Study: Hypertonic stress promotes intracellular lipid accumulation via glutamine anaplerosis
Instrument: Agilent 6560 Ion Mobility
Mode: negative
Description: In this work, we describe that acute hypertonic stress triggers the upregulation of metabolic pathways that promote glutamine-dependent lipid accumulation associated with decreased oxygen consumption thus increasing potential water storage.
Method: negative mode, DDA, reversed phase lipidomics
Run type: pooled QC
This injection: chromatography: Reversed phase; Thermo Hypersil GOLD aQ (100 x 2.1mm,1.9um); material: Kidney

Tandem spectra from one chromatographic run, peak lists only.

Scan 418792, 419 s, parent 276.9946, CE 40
# > 30 %
161.024
# ≤ 10 %
107.851,137.946,168.002,170.199,181.849,183.220,200.770,203.941,208.258,218.871,227.115,248.968,249.006

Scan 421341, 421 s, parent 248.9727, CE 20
# > 30 %
248.973
# 10–30 %
178.989
# ≤ 10 %
170.081,188.945,208.178,210.804,211.057,242.298

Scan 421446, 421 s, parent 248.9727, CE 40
# > 30 %
218.564
# 10–30 %
151.463,225.266
# ≤ 10 %
108.112

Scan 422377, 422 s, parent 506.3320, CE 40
# > 30 %
118.993,146.966,226.991,235.016,242.002,285.011,309.252,309.282
# 10–30 %
168.011,268.985,274.023,322.988,358.332
# ≤ 10 %
309.821

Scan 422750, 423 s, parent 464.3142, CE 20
# > 30 %
140.011,464.319
# 10–30 %
196.038,220.991,268.981
# ≤ 10 %
139.979,140.059,140.096,196.068,268.273,341.008,407.256,407.284,421.274

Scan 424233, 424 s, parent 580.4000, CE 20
# > 30 %
520.378
# 10–30 %
461.000
# ≤ 10 %
112.989,216.989,305.001,327.022,339.996,348.277,353.006,376.009,437.003,437.026,460.004,479.990

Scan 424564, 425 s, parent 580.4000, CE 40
# > 30 %
108.991,168.042,196.036,255.007,269.005,283.001,286.998,292.993,365.988,402.014,412.959,431.291,452.981,520.373

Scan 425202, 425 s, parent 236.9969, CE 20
# > 30 %
128.995,193.119,216.981
# 10–30 %
110.869,223.852
# ≤ 10 %
113.924,120.133,121.103,179.051,179.135,212.240,218.773,220.071,229.084

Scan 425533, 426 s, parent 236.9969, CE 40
# > 30 %
111.007,172.100
# 10–30 %
101.096,119.000,127.946,165.913,204.915
# ≤ 10 %
122.927,127.051,139.002,163.855,172.899,203.073,234.281

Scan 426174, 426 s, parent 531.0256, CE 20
# > 30 %
205.028,210.006,212.997,246.996,294.981,303.060,308.996,324.986,340.984,348.031,376.984,382.990,387.005,413.026

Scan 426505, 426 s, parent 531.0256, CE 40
# > 30 %
108.989,112.021,145.005,145.984,146.988,202.993,228.987,252.988,266.986,267.271,281.004,286.988,318.995,320.019

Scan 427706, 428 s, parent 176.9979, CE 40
# > 30 %
104.889,111.074,137.147,139.814,142.841,146.890,152.067,159.021,160.935,162.948,169.193
# 10–30 %
124.109,151.023,172.995

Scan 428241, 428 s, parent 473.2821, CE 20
# > 30 %
270.025,473.283
# 10–30 %
152.045,261.015,289.008,308.972,309.012,325.012,328.974,348.982,416.011,430.286
# ≤ 10 %
220.982,282.983

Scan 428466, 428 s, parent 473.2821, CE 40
# > 30 %
125.097,457.253,473.284
# 10–30 %
161.997,259.008,318.996,326.991,364.977,373.989,458.259
# ≤ 10 %
198.002,226.014,277.989,328.978

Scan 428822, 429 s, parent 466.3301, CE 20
# > 30 %
466.331
# 10–30 %
140.015
# ≤ 10 %
322.992,344.028,344.986,405.276,423.290

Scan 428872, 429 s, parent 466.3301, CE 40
# > 30 %
246.982,405.275
# 10–30 %
134.986
# ≤ 10 %
122.000

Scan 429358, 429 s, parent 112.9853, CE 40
# > 30 %
100.378
# 10–30 %
108.672

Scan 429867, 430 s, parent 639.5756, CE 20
# > 30 %
639.571
# 10–30 %
341.287
# ≤ 10 %
113.059,130.990,181.089,198.987,248.136,340.290,391.269,409.005,444.975,455.053,492.993,595.450

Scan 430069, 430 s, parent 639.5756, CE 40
# > 30 %
341.288,639.573
# 10–30 %
112.984,144.986,178.992,227.007,344.972,354.986,378.999,391.982,444.009
# ≤ 10 %
311.974,378.030,388.973

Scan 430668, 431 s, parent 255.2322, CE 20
# > 30 %
136.982,142.991,191.110,255.233
# 10–30 %
136.054,167.071,178.993
# ≤ 10 %
100.040,114.861,138.866,143.017,153.000,217.274,232.830

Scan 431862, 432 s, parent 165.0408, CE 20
# > 30 %
106.040,129.065,147.068
# 10–30 %
103.887,103.912,118.902,123.846,127.027,133.897,136.147,142.072,145.961,159.896,160.833

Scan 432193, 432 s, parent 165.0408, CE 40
# > 30 %
103.859,104.996,108.886,118.883,120.144,121.862,131.905,132.049,135.977,153.994,160.913
# 10–30 %
113.046,129.036,131.875

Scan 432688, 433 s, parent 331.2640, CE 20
# > 30 %
165.032,222.979,290.986,310.972,331.261
# 10–30 %
114.017,136.171,205.258,227.797,260.307,293.983
# ≤ 10 %
209.182,249.846,272.237

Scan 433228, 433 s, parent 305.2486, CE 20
# > 30 %
136.707,302.619

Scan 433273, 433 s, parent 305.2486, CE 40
# > 30 %
245.932

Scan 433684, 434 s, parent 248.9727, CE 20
# > 30 %
248.972
# 10–30 %
116.996
# ≤ 10 %
117.017

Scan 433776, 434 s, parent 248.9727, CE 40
# > 30 %
150.968,172.127,204.835
# 10–30 %
145.977,157.867

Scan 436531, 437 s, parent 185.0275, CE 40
# > 30 %
107.934,111.081,125.103,138.842
# 10–30 %
124.850,132.837,144.928,145.176,149.068,173.943,174.028,179.140,179.843,182.158

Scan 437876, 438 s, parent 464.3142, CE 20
# > 30 %
196.037,236.004,244.981,267.267,323.991,464.310
# 10–30 %
142.997,166.026,194.994,280.980,315.119,350.069,357.018,396.357

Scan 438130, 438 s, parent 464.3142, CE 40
# > 30 %
160.997,173.001,178.006,239.999,252.990,263.986,267.260,280.984,318.975
# 10–30 %
206.984,228.985,240.991,262.252,314.990
